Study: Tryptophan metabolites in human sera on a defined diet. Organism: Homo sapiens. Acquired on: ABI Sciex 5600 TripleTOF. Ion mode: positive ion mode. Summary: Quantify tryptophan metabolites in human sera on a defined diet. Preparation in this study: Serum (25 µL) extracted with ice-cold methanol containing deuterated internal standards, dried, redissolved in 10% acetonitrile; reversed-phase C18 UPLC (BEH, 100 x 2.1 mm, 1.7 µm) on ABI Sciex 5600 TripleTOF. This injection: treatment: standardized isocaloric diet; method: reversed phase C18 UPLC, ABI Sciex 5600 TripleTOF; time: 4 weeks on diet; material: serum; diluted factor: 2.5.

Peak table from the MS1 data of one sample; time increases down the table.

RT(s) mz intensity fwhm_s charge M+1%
9 341.130 2.8e2 11 - -
9 115.973 2.3e2 34 - -
9 122.107 2.0e2 18 - -
9 257.276 1.9e2 25 - -
9 220.203 1.8e2 7 - -
9 170.097 1.3e2 7 - -
9 101.948 1.1e2 25 - -
9 117.968 1.0e2 21 - -
9 188.074 7.0e1 9 - -
14 119.098 7.1e1 16 - -
19 195.932 6.4e2 34 - -
19 208.965 5.1e2 14 - -
19 220.134 3.8e2 16 - -
19 140.105 3.7e2 9 - -
19 219.197 3.3e2 9 - -
19 369.394 2.9e2 32 - -
19 279.125 2.4e2 18 - -
19 205.108 2.3e2 21 - -
19 313.178 2.2e2 25 - -
19 125.996 2.1e2 14 - -
19 260.965 1.9e2 14 - -
19 367.340 1.6e2 9 - -
19 99.052 1.6e2 11 - -
19 297.291 1.5e2 32 - -
19 200.112 1.4e2 16 - -
19 135.055 1.2e2 18 - -
19 185.111 1.2e2 18 - -
19 163.090 1.1e2 14 - -
19 158.017 1.1e2 11 - -
19 219.921 1.1e2 9 - -
19 104.017 1.1e2 18 - -
19 124.049 1.1e2 21 - -
19 202.127 1.0e2 32 - -
19 102.021 9.6e1 11 - -
19 121.038 9.3e1 16 - -
19 243.993 9.3e1 14 - -
19 285.309 9.3e1 16 - -
19 133.941 9.2e1 18 - -
19 151.053 9.2e1 21 - -
19 83.055 9.1e1 16 - -
19 154.067 8.7e1 14 - -
19 85.107 8.3e1 14 - -
19 160.110 7.6e1 18 - -
19 257.202 6.4e1 18 - -
19 215.993 5.9e1 25 - -
19 137.145 5.9e1 25 - -
19 270.311 5.8e1 18 - -
19 355.111 5.7e1 18 - -
21 327.114 9.3e1 16 - -
21 213.944 5.7e1 16 - -
21 141.105 5.5e1 23 - -
21 148.946 4.9e1 28 - -
21 111.017 3.6e1 16 - -
23 143.002 1.8e2 9 - -
23 107.959 1.6e2 16 - -
23 115.948 1.4e2 14 - -
23 303.919 1.1e2 21 - -
23 221.177 9.0e1 32 - -
23 172.153 7.9e1 14 - -
25 303.914 7.6e1 37 - -
25 243.910 5.9e1 25 - -
25 139.050 5.1e1 16 - -
25 135.008 3.7e1 14 - -
28 185.002 6.8e1 18 - -
30 171.097 9.2e1 18 - -
30 383.337 7.7e1 25 - -
30 281.082 7.1e1 14 - -
30 385.352 6.6e1 18 - -
30 180.084 5.5e1 28 - -
30 174.130 5.3e1 18 - -
30 237.967 5.3e1 18 - -
30 182.082 4.7e1 16 - -
30 155.122 4.7e1 30 - -
30 135.131 4.1e1 12 - -
30 144.972 3.9e1 12 - -
32 215.146 8.5e1 14 - -
32 158.096 6.2e1 28 - -
32 197.113 5.4e1 23 - -
32 137.109 5.1e1 14 - -
32 131.940 4.7e1 11 - -
35 154.982 4.5e1 25 - -
35 125.072 3.5e1 16 - -
37 465.504 1.9e2 14 - -
37 112.083 1.2e2 9 - -
37 182.098 1.0e2 21 - -
37 167.123 8.2e1 7 - -
37 223.087 7.6e1 14 - -
37 313.181 6.7e1 21 - -
37 168.080 5.8e1 16 - -
39 111.019 5.7e2 7 - -
39 112.015 4.9e2 14 - -
39 84.966 4.2e2 11 - -
39 221.107 5.3e1 21 - -
39 159.163 4.9e1 14 - -
42 275.920 3.3e2 11 - -
42 173.096 1.8e2 9 - -
42 146.179 1.3e2 9 - -
42 201.094 1.2e2 11 - -
42 217.123 1.1e2 16 - -
42 167.094 8.7e1 16 - -
